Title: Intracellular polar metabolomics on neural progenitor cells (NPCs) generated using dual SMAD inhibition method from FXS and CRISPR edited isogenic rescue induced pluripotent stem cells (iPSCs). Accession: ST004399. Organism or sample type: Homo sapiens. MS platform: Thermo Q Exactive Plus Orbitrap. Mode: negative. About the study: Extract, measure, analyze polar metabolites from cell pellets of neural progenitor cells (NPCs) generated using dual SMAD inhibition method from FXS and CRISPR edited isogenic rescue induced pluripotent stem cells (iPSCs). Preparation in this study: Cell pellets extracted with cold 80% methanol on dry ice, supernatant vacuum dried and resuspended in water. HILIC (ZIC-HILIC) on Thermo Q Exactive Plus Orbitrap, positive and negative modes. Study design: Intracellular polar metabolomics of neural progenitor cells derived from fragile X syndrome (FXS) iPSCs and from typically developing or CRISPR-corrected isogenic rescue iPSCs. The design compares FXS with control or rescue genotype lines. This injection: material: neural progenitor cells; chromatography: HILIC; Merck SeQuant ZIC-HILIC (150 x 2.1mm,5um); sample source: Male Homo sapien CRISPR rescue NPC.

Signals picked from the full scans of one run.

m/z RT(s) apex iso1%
212.057 321 1.1e5 -
149.035 321 1.1e5 -
154.061 321 1.0e5 -
218.068 321 1.0e5 -
115.050 321 1.0e5 -
140.045 321 1.0e5 -
108.032 321 9.7e4 -
147.055 321 9.4e4 -
187.081 321 9.1e4 -
114.935 321 8.7e4 -
144.066 321 8.6e4 -
144.019 321 8.4e4 -
95.060 321 8.3e4 -
125.071 321 7.8e4 -
84.019 321 7.4e4 -
215.093 321 7.2e4 -
294.111 321 7.0e4 -
489.034 321 4.9e5 20
567.012 321 9.0e4 -
209.948 322 2.2e5 -
165.066 322 7.1e4 -
94.982 324 9.4e4 -
96.044 324 8.8e4 -
419.043 324 7.9e4 -
338.043 324 9.5e4 -
549.014 324 8.8e4 -
89.036 325 1.1e5 -
117.054 325 1.0e5 -
103.998 325 7.6e4 -
196.072 327 3.1e5 -
189.003 327 1.6e5 -
140.071 327 1.3e5 -
456.201 327 1.1e5 -
267.100 327 9.1e4 -
96.976 328 6.2e5 -
137.023 328 1.2e5 -
222.078 328 1.2e5 -
278.116 328 7.3e4 -
90.008 329 7.3e5 -
80.964 329 6.3e5 -
